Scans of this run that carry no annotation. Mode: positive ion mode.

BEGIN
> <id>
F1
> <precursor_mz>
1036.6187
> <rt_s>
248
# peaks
199.1157, 7;
227.1116, 17;
229.1271, 6;
245.1238, 4;
247.1373, 4;
342.1911, 7;
344.1920, 100;
345.1950, 16;
454.2401, 5;
455.2760, 8;
472.2532, 8;
472.3041, 4;
583.3383, 27;
584.3401, 9;
751.4514, 7;
926.5198, 27;
927.5212, 13;
928.5257, 4
END

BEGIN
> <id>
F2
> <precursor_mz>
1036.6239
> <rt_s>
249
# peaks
199.1157, 6;
227.1111, 20;
229.1266, 6;
247.1382, 5;
326.1813, 4;
342.1921, 8;
344.1922, 100;
345.1953, 17;
454.2420, 5;
455.2762, 9;
472.2519, 9;
472.3058, 4;
583.3370, 28;
584.3425, 9;
751.4526, 7;
926.5208, 29;
927.5221, 14;
928.5291, 4
END

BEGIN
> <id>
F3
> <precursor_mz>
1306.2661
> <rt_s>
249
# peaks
227.1116, 16;
344.1923, 100;
345.1940, 17;
453.2589, 10;
454.2458, 8;
455.2750, 12;
472.2519, 14;
583.3380, 44;
584.3417, 16;
635.3689, 8;
638.3649, 7;
653.3779, 37;
654.3779, 13;
926.5199, 89;
927.5226, 41;
928.5261, 12;
1025.5897, 10;
1032.6307, 13
END

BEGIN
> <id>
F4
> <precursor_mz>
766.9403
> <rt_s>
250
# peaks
169.1412, 40;
199.1165, 16;
227.1111, 34;
292.1377, 15;
310.1495, 39;
342.1916, 23;
344.1921, 91;
345.1946, 18;
381.2240, 52;
409.2192, 100;
410.2223, 26;
455.2772, 28;
480.2944, 26;
508.2888, 84;
509.2923, 26;
583.3382, 74;
584.3416, 29;
607.3594, 24
END

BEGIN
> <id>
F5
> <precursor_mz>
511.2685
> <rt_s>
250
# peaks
70.0726, 17;
116.0790, 9;
120.0878, 10;
130.0696, 9;
171.1567, 8;
183.1605, 7;
217.1394, 9;
227.1267, 97;
228.1309, 16;
229.1648, 33;
245.1316, 10;
252.0832, 8;
255.1220, 100;
256.1247, 27;
268.0842, 7;
268.1221, 8;
283.1165, 27;
284.1192, 7
END

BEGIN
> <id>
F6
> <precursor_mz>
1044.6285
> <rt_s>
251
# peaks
227.1108, 18;
229.1257, 7;
229.1636, 8;
245.1225, 50;
342.1912, 10;
344.1918, 100;
345.1946, 16;
455.2759, 13;
472.2518, 8;
472.3025, 8;
583.3377, 43;
584.3408, 15;
751.4542, 6;
827.4473, 20;
828.4537, 9;
926.5181, 31;
927.5230, 17;
1032.6312, 6
END

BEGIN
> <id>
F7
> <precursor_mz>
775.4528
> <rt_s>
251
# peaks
169.1418, 33;
227.1110, 43;
229.1642, 32;
296.1115, 22;
310.1488, 30;
324.1072, 28;
342.1911, 22;
344.1924, 89;
381.2230, 53;
409.2190, 100;
410.2231, 21;
455.2756, 27;
480.2924, 25;
508.2882, 78;
509.2921, 31;
583.3380, 73;
584.3436, 26;
607.3580, 29
END

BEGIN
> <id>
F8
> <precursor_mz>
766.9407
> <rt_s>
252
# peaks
169.1419, 50;
199.1158, 18;
227.1108, 38;
245.1287, 17;
310.1491, 44;
342.1923, 27;
344.1920, 82;
345.1948, 17;
381.2247, 51;
409.2187, 100;
410.2216, 24;
455.2776, 31;
480.2944, 23;
508.2887, 69;
509.2930, 20;
583.3370, 68;
584.3411, 27;
607.3575, 18
END

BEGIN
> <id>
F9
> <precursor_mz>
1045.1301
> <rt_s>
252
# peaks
199.1145, 7;
227.1103, 23;
229.1639, 10;
230.1218, 7;
245.1222, 54;
342.1903, 12;
344.1913, 100;
345.1944, 12;
455.2744, 12;
472.2556, 7;
472.3019, 9;
583.3371, 43;
584.3430, 15;
638.3676, 8;
827.4481, 20;
828.4509, 10;
926.5212, 26;
927.5228, 15
END

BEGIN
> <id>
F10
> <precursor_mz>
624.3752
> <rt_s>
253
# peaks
229.1626, 4;
283.1375, 1;
393.9797, 2;
413.9873, 1;
415.9831, 1;
455.9968, 2;
476.0033, 2;
478.0013, 4;
540.0182, 11;
541.0209, 1;
558.0296, 3;
622.0429, 100
END

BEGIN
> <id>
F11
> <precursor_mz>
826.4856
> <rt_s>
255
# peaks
211.1884, 18;
217.1415, 12;
227.1106, 18;
229.1636, 19;
239.1837, 52;
240.1880, 7;
245.1300, 14;
336.2373, 17;
344.1913, 100;
345.1949, 17;
455.3122, 10;
483.3084, 26;
484.3108, 8;
491.2617, 7;
583.3373, 8;
588.3151, 43;
589.3209, 17;
826.4882, 21
END

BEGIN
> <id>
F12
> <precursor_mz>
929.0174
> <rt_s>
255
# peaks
199.1167, 13;
227.1107, 38;
229.1282, 10;
229.1636, 44;
230.1228, 18;
230.1668, 11;
244.1358, 11;
245.1230, 30;
247.1347, 10;
326.1789, 10;
326.2156, 30;
342.1923, 10;
344.1917, 100;
345.1942, 28;
455.2800, 10;
583.3383, 36;
584.3430, 15;
926.5179, 17
END

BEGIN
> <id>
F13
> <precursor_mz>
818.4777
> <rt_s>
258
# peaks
70.0732, 14;
155.0896, 13;
183.1556, 11;
199.1155, 21;
211.1529, 22;
215.1483, 11;
227.1100, 37;
229.1273, 22;
229.1621, 48;
244.1403, 16;
245.1294, 18;
310.2219, 22;
344.1905, 100;
345.1963, 23;
455.2817, 17;
583.3392, 32;
584.3425, 16;
710.4402, 19
END

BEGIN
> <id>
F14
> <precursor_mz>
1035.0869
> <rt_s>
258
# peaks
227.1137, 13;
229.1624, 19;
230.1211, 12;
245.1220, 100;
246.1245, 17;
342.1913, 9;
344.1902, 40;
455.2742, 15;
472.3063, 12;
537.3170, 10;
583.3384, 58;
584.3397, 24;
638.3648, 24;
639.3639, 9;
827.4490, 41;
828.4482, 23;
926.5219, 14;
1032.6259, 16
END

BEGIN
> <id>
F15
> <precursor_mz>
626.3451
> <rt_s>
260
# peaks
70.0733, 5;
183.1571, 8;
211.1524, 8;
229.1633, 22;
230.1666, 3;
273.1432, 13;
274.1466, 3;
282.1544, 5;
283.1389, 5;
301.1387, 7;
398.1914, 3;
479.0046, 5;
541.0178, 10;
542.0285, 3;
559.0287, 4;
622.0377, 6;
623.0449, 100;
624.0481, 23
END

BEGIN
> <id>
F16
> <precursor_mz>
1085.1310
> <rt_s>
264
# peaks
227.1110, 24;
229.1274, 10;
229.1612, 11;
230.1216, 7;
245.1215, 11;
344.1904, 100;
345.1926, 19;
455.2776, 8;
472.2536, 8;
537.3173, 8;
583.3374, 43;
584.3395, 19;
638.3627, 18;
926.5164, 43;
927.5188, 23;
1032.6256, 19;
1033.6321, 10;
1083.5698, 21
END

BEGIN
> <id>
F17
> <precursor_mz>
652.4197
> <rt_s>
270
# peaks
86.1032, 6;
120.0862, 6;
129.1100, 6;
147.0839, 11;
169.1393, 15;
183.1562, 6;
185.1735, 9;
197.1332, 10;
213.1717, 13;
229.1622, 25;
230.1224, 8;
244.1363, 100;
245.1402, 17;
297.1423, 8;
310.2237, 15;
409.2863, 6;
440.2580, 20;
649.3247, 6
END

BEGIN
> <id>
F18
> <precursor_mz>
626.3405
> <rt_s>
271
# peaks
183.1567, 12;
188.0522, 4;
211.1516, 8;
229.1615, 6;
273.1423, 14;
301.1367, 9;
302.1409, 4;
326.2166, 3;
360.1983, 3;
477.9987, 3;
479.0025, 3;
540.0136, 3;
541.0184, 12;
542.0202, 3;
559.0262, 4;
622.0383, 7;
623.0433, 100;
624.0465, 27
END

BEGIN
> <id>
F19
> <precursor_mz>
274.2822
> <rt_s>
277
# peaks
88.0820, 8;
106.0925, 4;
256.2718, 16;
257.2803, 6;
274.2833, 100
END

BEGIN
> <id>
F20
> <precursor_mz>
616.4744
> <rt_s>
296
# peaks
117.0979, 26;
175.1371, 9;
233.1821, 12;
289.9504, 8;
290.9382, 7;
331.9584, 18;
351.9717, 6;
352.9521, 10;
360.1981, 6;
373.9778, 8;
393.9778, 23;
413.9852, 15;
415.9828, 11;
455.9990, 30;
476.0045, 33;
477.9974, 49;
540.0154, 100;
558.0267, 59
END

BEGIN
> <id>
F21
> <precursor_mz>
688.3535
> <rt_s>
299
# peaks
116.0776, 14;
183.1577, 63;
184.1590, 10;
211.1513, 63;
212.1545, 9;
229.1607, 21;
243.1406, 9;
244.1408, 6;
250.0717, 5;
268.0790, 29;
326.2149, 24;
327.2167, 9;
335.1585, 100;
336.1578, 28;
337.1614, 10;
363.1520, 65;
364.1563, 10;
460.2085, 9
END

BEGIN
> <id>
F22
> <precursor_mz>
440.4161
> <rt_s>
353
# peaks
85.0717, 6;
95.0891, 4;
102.0982, 15;
123.1206, 9;
128.1132, 4;
184.1735, 5;
283.2688, 63;
284.2735, 16;
300.2928, 12;
301.2948, 6;
340.3271, 100;
341.3270, 36;
384.3531, 5;
440.4168, 60
END

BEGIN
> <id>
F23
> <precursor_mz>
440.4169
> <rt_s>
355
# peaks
85.0704, 3;
102.0992, 19;
123.1222, 3;
283.2686, 67;
284.2734, 18;
300.2946, 11;
301.3012, 3;
340.2484, 3;
340.3271, 100;
341.3286, 26;
342.3341, 2;
366.3442, 2;
384.3546, 3;
440.4168, 51
END

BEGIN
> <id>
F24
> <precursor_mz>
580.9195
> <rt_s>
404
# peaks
117.0965, 92;
175.1375, 40;
233.1825, 21;
255.1622, 21;
291.2216, 25;
368.3562, 100;
389.2573, 26
END

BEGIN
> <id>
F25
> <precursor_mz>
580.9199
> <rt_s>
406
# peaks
117.0974, 57;
175.1370, 53;
368.3595, 100;
369.3644, 28;
389.2521, 25
END

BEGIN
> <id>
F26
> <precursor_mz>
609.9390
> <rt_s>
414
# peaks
117.0954, 100;
175.1359, 74;
313.2001, 25;
487.3301, 24
END

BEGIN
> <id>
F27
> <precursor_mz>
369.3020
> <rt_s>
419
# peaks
368.4342, 10;
369.3006, 100
END

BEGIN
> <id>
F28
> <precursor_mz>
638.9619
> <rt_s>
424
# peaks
117.0958, 100;
175.1389, 96
END

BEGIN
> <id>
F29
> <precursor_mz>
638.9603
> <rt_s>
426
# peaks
117.0972, 100;
175.1353, 62;
233.1803, 53;
234.1833, 24;
291.2282, 19;
313.2047, 23;
371.2480, 19
END

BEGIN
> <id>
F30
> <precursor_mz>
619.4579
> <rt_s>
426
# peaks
287.9518, 3;
289.9499, 5;
290.9293, 5;
329.9640, 4;
331.9580, 7;
351.9636, 10;
353.9593, 5;
393.9737, 16;
413.9793, 14;
415.9751, 13;
455.9914, 16;
457.9826, 5;
475.9961, 21;
477.9913, 34;
540.0092, 100;
541.0097, 9;
558.0202, 35;
559.0248, 3
END

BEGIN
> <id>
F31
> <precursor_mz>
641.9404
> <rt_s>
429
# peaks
175.1412, 6;
233.1752, 7;
640.4351, 8;
641.9404, 100
END

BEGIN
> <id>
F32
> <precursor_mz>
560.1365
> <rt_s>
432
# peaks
223.0654, 34;
224.0701, 38;
225.0585, 36;
226.0636, 14;
227.0468, 32;
228.0491, 13;
283.0556, 17;
285.0157, 18;
286.0123, 14;
287.0103, 21;
299.0652, 27;
300.0672, 46;
301.0624, 32;
302.0641, 39;
356.0736, 26;
357.0682, 36;
358.0738, 50;
560.1354, 100
END

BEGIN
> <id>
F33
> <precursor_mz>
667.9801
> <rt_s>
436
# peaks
117.0968, 100;
175.1368, 77;
233.1761, 31;
313.2004, 15;
389.2465, 13;
429.2813, 16;
440.2620, 14;
447.2975, 15
END

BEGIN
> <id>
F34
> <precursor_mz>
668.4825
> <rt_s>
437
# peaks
99.0851, 19;
117.0956, 99;
175.1370, 100;
176.1414, 18;
233.1797, 43;
371.2413, 17;
447.2984, 21
END

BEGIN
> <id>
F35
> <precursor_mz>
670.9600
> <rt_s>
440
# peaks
117.0929, 8;
175.1383, 13;
212.1045, 7;
229.1587, 8;
233.1777, 8;
244.1327, 6;
389.2497, 11;
505.3363, 5;
668.1262, 7;
669.4330, 21;
670.9574, 100
END

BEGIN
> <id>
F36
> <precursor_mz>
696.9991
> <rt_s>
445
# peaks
117.0964, 100;
175.1356, 71;
233.1779, 64;
349.2610, 23;
389.2542, 20
END

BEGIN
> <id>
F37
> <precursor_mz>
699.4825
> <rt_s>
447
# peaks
117.0957, 9;
175.1359, 5;
186.1290, 2;
233.1762, 5;
255.1582, 2;
291.2169, 1;
313.2009, 2;
331.2098, 1;
355.0785, 1;
371.2382, 2;
389.2547, 2;
429.2809, 2;
447.3026, 2;
487.3227, 1;
488.3371, 2;
603.4038, 2;
679.4658, 1;
699.4791, 100
END

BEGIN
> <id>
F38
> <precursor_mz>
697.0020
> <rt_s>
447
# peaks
81.0369, 20;
99.0857, 12;
115.0792, 20;
117.0955, 100;
175.1368, 78;
233.1766, 38;
291.2186, 19;
313.2024, 20;
371.2431, 17;
389.2583, 18;
505.3368, 13;
621.4195, 12;
693.4512, 11
END

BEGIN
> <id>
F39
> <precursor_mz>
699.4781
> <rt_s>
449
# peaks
97.0693, 2;
115.0822, 2;
117.0951, 6;
175.1373, 4;
186.1291, 4;
215.1484, 2;
233.1768, 4;
255.1587, 2;
313.2008, 3;
371.2380, 3;
389.2562, 2;
505.3304, 2;
545.3835, 2;
563.3792, 2;
621.4209, 2;
680.4727, 2;
699.4789, 100
END

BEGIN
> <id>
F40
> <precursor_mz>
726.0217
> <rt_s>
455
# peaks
117.0969, 79;
175.1373, 100;
176.1389, 18;
186.1259, 27;
233.1775, 50;
234.1794, 30;
255.1567, 15;
291.2167, 26;
313.2023, 18;
371.2423, 24;
429.2824, 21;
447.2936, 18;
545.3730, 15
END

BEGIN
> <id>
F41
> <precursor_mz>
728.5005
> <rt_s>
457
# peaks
81.0363, 2;
117.0947, 7;
157.1078, 2;
175.1371, 10;
176.1415, 1;
186.1298, 2;
215.1505, 2;
233.1785, 4;
244.1683, 1;
255.1583, 1;
313.2052, 2;
371.2486, 2;
389.2544, 2;
447.2943, 1;
563.3760, 2;
621.4185, 1;
679.4570, 1;
728.4997, 100
END

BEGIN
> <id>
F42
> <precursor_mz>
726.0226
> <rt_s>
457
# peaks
81.0369, 17;
99.0855, 13;
115.0832, 10;
117.0953, 100;
118.0994, 12;
157.1104, 12;
175.1364, 63;
186.1276, 11;
233.1769, 49;
244.1671, 10;
291.2207, 16;
292.2214, 9;
313.2009, 13;
389.2582, 15
END

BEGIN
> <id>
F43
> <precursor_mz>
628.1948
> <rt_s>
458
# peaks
223.0670, 51;
224.0676, 13;
225.0468, 27;
281.0540, 11;
285.0121, 37;
286.0126, 12;
297.0858, 10;
299.0651, 52;
300.0659, 14;
355.0720, 100;
356.0726, 35;
357.0700, 20;
359.0315, 24;
360.0309, 8;
371.1035, 23;
372.1024, 8;
373.0977, 7;
429.0897, 11
END

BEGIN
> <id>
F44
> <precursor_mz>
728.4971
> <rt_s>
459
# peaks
81.0373, 1;
116.0886, 1;
117.0956, 6;
118.0957, 1;
157.1098, 2;
175.1378, 5;
186.1296, 2;
233.1772, 2;
234.1808, 2;
291.2240, 1;
389.2519, 3;
429.2903, 3;
447.2789, 1;
487.3296, 1;
505.3318, 1;
506.3504, 2;
621.4305, 1;
728.4996, 100
END

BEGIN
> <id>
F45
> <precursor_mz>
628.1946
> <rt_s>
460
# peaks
73.0533, 10;
223.0672, 58;
224.0674, 16;
225.0475, 31;
267.0015, 10;
281.0537, 14;
285.0125, 46;
286.0131, 12;
299.0643, 58;
300.0652, 20;
301.0616, 10;
355.0724, 100;
356.0733, 40;
357.0692, 19;
359.0316, 28;
360.0322, 11;
371.1031, 18;
372.1043, 9
END

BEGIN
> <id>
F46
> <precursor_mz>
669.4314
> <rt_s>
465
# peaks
87.0498, 28;
203.1306, 9;
399.2314, 5;
646.9270, 8;
669.4316, 100
END

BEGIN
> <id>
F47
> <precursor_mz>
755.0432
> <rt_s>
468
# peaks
81.0377, 12;
115.0791, 16;
117.0959, 100;
118.1003, 17;
175.1359, 86;
176.1419, 16;
186.1275, 21;
195.0064, 12;
215.1443, 16;
233.1780, 77;
291.2198, 12;
344.1797, 13;
371.2427, 12;
389.2520, 16;
429.2819, 17;
447.2851, 13;
505.3344, 13;
563.3817, 11
END

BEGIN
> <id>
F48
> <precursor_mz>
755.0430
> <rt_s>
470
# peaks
87.0491, 13;
99.0857, 18;
117.0961, 100;
118.0991, 20;
157.1234, 14;
175.1365, 88;
215.1456, 19;
233.1788, 48;
291.2200, 11;
313.2001, 26;
331.2070, 10;
344.1892, 20;
389.2511, 12;
447.2918, 13;
505.3294, 14;
603.4044, 13;
679.4555, 14;
737.5150, 11
END

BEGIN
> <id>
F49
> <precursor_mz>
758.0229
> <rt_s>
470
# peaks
117.0955, 8;
175.1369, 8;
176.1383, 2;
186.1281, 4;
195.0070, 2;
229.1563, 1;
233.1798, 5;
291.2130, 2;
313.2017, 2;
331.2112, 2;
344.1865, 2;
389.2504, 2;
429.2880, 2;
447.2897, 2;
679.4579, 2;
737.4979, 2;
756.5109, 16;
758.0223, 100
END

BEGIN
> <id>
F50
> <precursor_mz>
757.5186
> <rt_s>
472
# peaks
117.0974, 11;
157.1091, 3;
175.1387, 5;
186.1291, 4;
233.1788, 6;
256.1648, 2;
291.2190, 2;
313.2025, 2;
344.1865, 2;
371.2430, 2;
389.2547, 3;
447.2939, 4;
505.3440, 3;
545.3716, 2;
563.3812, 2;
757.5211, 100
END

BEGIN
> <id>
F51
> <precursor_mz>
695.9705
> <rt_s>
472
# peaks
87.0497, 100;
117.0964, 33;
203.1273, 41;
233.1807, 36;
675.9448, 37;
692.4583, 35
END

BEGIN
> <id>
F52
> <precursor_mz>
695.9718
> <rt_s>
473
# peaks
87.0504, 100;
203.1323, 34;
591.3822, 26;
675.4441, 29;
693.4600, 38
END

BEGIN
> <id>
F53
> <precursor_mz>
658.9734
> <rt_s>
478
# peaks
117.0955, 18;
157.1270, 100
END

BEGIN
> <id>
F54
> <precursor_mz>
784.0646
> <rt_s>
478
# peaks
117.0956, 93;
157.1084, 13;
175.1366, 100;
186.1270, 21;
233.1769, 54;
244.1691, 22;
291.2211, 18;
371.2446, 11;
389.2508, 21;
487.3274, 16;
737.5056, 17
END

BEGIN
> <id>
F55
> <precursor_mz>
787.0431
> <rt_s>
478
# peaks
87.0499, 1;
99.0865, 1;
117.0950, 10;
118.1011, 1;
157.1072, 2;
175.1360, 8;
186.1273, 4;
215.1481, 2;
233.1793, 4;
256.1693, 1;
291.2191, 2;
313.2044, 2;
331.2107, 2;
389.2513, 2;
505.3343, 1;
621.4244, 1;
785.5345, 6;
787.0424, 100
END

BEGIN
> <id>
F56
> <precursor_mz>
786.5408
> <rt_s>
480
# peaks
99.0850, 2;
115.0792, 1;
117.0949, 7;
157.1081, 3;
175.1367, 7;
176.1388, 2;
186.1301, 3;
215.1496, 1;
233.1788, 6;
291.2222, 1;
313.2020, 1;
331.2085, 2;
389.2592, 2;
447.2931, 2;
487.3210, 2;
563.3741, 2;
737.5052, 1;
786.5414, 100
END

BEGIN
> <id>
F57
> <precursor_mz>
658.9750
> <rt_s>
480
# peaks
157.1275, 100;
215.1667, 44
END

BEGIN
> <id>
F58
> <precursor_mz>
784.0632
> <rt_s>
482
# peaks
81.0380, 23;
99.0886, 17;
115.0798, 33;
117.0963, 97;
175.1373, 100;
186.1270, 23;
187.1264, 19;
215.1488, 16;
233.1772, 41;
291.2223, 27;
389.2461, 17;
429.2780, 15;
563.3871, 23;
737.5068, 19
END

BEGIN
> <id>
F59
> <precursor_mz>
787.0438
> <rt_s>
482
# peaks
115.0807, 3;
117.0955, 7;
157.1083, 6;
175.1391, 6;
186.1248, 5;
215.1442, 2;
233.1785, 2;
255.1624, 3;
291.2169, 3;
313.2030, 3;
371.2448, 2;
389.2494, 5;
447.2921, 3;
505.3252, 2;
564.3863, 2;
621.4220, 2;
785.5293, 27;
787.0405, 100
END

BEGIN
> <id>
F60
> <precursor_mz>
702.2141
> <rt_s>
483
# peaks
167.0592, 10;
223.0669, 43;
225.0476, 19;
281.0551, 11;
285.0134, 25;
297.0850, 11;
299.0643, 58;
300.0645, 14;
341.0209, 11;
355.0720, 100;
356.0729, 36;
357.0694, 20;
359.0308, 48;
360.0310, 13;
371.1039, 26;
372.1035, 14;
429.0901, 22;
430.0919, 12
END

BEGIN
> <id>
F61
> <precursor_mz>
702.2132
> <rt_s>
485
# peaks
167.0592, 10;
223.0668, 49;
224.0675, 9;
225.0468, 18;
281.0537, 11;
285.0126, 30;
297.0856, 13;
299.0646, 55;
300.0648, 13;
341.0197, 11;
355.0720, 100;
356.0725, 38;
357.0706, 21;
359.0306, 44;
360.0304, 14;
371.1024, 24;
429.0905, 21;
430.0902, 11
END

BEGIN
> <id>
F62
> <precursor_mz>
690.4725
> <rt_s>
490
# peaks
157.1273, 13;
158.1313, 3;
215.1684, 3;
686.8097, 5;
687.1418, 11;
687.4713, 11;
688.1531, 3;
690.4744, 100
END

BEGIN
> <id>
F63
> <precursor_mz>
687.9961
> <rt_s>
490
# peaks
157.1256, 100;
313.2036, 20;
371.2411, 20;
429.2834, 21;
686.4503, 28
END

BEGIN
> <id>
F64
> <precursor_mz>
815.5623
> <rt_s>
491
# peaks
81.0373, 2;
115.0810, 3;
117.0956, 10;
157.1069, 3;
175.1351, 10;
186.1288, 4;
233.1792, 6;
244.1674, 2;
291.2200, 3;
313.1996, 2;
331.2085, 2;
371.2445, 2;
389.2529, 3;
390.2487, 2;
447.2931, 2;
487.3320, 2;
795.5587, 2;
815.5628, 100
END

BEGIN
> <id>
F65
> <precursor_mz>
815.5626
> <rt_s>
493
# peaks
99.0905, 2;
115.0805, 3;
117.0958, 10;
175.1358, 8;
176.1427, 2;
186.1288, 7;
215.1476, 2;
233.1822, 2;
255.1624, 2;
291.2177, 2;
371.2421, 2;
389.2585, 4;
429.2771, 2;
447.2892, 3;
679.4659, 2;
815.5630, 100
END

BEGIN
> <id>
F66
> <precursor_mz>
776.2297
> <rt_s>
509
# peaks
167.0604, 10;
223.0668, 41;
225.0479, 14;
281.0524, 14;
285.0124, 28;
297.0849, 11;
299.0638, 52;
300.0655, 13;
301.0617, 9;
355.0715, 100;
356.0732, 37;
357.0709, 22;
359.0290, 40;
360.0330, 11;
371.1031, 27;
372.1047, 16;
429.0888, 24;
445.1237, 10
END

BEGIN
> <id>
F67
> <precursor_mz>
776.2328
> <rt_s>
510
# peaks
223.0666, 38;
225.0452, 16;
281.0545, 12;
285.0131, 27;
297.0855, 10;
299.0646, 50;
300.0662, 13;
355.0727, 100;
356.0738, 36;
357.0711, 18;
359.0302, 38;
360.0297, 12;
361.0281, 8;
371.1034, 31;
372.1048, 12;
373.0921, 9;
429.0892, 18;
430.0897, 8
END

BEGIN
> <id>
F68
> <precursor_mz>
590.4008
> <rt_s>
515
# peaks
117.0944, 6;
175.1367, 5;
331.2153, 4;
587.4077, 4;
587.5464, 26;
588.3848, 7;
588.5560, 16;
588.8787, 5;
590.4028, 100
END

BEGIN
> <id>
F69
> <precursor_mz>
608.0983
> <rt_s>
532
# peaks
117.0954, 100;
186.1297, 34;
563.3731, 42;
605.3930, 56;
605.4269, 73;
606.4121, 34
END

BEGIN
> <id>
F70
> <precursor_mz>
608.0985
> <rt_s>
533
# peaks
117.0943, 78;
157.1139, 38;
175.1375, 34;
255.1613, 34;
331.2104, 32;
389.2477, 32;
429.2820, 42;
438.2918, 35;
605.4194, 100
END

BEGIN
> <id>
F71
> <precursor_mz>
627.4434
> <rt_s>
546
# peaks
117.0940, 100;
175.1358, 46;
186.1257, 24;
223.0711, 27;
233.1802, 30;
281.0538, 26;
285.0103, 30;
299.0633, 31;
313.2056, 27;
355.0745, 39;
359.0238, 23;
409.2635, 30;
621.4157, 30;
624.0329, 95
END

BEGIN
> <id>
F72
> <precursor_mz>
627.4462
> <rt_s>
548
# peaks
117.0946, 75;
175.1380, 82;
223.0679, 29;
233.1780, 53;
285.0100, 24;
299.0671, 27;
313.2051, 62;
355.0725, 59;
371.2517, 31;
389.2531, 75;
505.3357, 28;
624.0297, 100
END

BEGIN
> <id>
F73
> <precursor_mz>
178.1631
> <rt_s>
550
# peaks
121.0942, 5;
134.1012, 8;
135.1092, 5;
148.1162, 12;
149.1239, 100;
150.1252, 5;
162.1325, 4;
178.1627, 47
END

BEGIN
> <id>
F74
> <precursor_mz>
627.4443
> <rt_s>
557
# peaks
117.0937, 26;
223.0705, 38;
299.0654, 27;
355.0723, 70;
474.3159, 82;
530.3785, 50;
586.4373, 47;
624.0297, 100;
625.3027, 25
END

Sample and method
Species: Staphylococcus aureus
Acquired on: maXis
Preparation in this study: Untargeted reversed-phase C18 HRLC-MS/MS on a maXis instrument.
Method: RP-C18 untargeted LC-MS/MS, maXis
Medium: RPMI
Title: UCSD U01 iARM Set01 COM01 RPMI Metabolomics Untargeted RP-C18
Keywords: UCSD U01
